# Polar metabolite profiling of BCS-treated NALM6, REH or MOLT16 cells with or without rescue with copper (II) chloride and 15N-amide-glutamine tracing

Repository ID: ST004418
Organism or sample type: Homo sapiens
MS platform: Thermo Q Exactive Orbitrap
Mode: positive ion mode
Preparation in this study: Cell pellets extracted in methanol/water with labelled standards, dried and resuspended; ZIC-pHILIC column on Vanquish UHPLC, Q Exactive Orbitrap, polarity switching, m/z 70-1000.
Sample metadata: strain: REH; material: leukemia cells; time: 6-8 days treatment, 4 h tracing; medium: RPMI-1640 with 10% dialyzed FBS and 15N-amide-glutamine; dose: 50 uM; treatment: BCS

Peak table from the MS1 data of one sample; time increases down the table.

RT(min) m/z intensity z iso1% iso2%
9.53 425.043 1.4e5 - - -
9.55 338.118 9.3e5 - - -
9.55 302.097 8.4e5 - - -
9.55 148.069 7.3e5 - - -
9.55 148.108 6.5e5 - - -
9.55 175.072 5.2e5 - - -
9.55 181.097 3.8e5 - - -
9.55 371.040 3.6e5 - - -
9.55 107.065 2.1e5 - - -
9.55 364.133 2.0e5 - - -
9.55 129.102 1.5e5 - - -
9.58 265.111 7.1e5 1 22 -
9.58 98.984 3.2e5 - - -
9.58 131.056 3.1e5 - - -
9.58 479.131 2.9e5 - - -
9.58 163.133 2.4e5 - - -
9.58 241.081 2.0e5 - - -
9.58 90.091 1.2e5 - - -
9.60 85.028 5.6e5 - - -
9.60 130.057 4.6e5 - - -
9.60 368.089 4.2e5 - - -
9.60 139.050 3.4e5 - - -
9.60 117.102 2.3e5 - - -
9.60 346.060 2.3e5 - - -
9.60 75.031 2.1e5 - - -
9.60 153.071 1.9e5 - - -
9.60 80.050 1.8e5 - - -
9.60 79.043 1.5e5 - - -
9.63 198.051 5.0e5 - - -
9.63 538.135 4.1e5 - - -
9.63 295.112 4.1e5 - - -
9.63 317.081 2.9e5 - - -
9.63 122.071 2.9e5 - - -
9.63 509.161 2.5e5 - - -
9.63 298.038 2.3e5 - - -
9.63 384.113 2.3e5 - - -
9.63 240.107 2.2e5 - - -
9.63 130.062 1.9e5 - - -
9.63 263.002 1.3e5 - - -
9.63 80.973 8.6e4 - - -
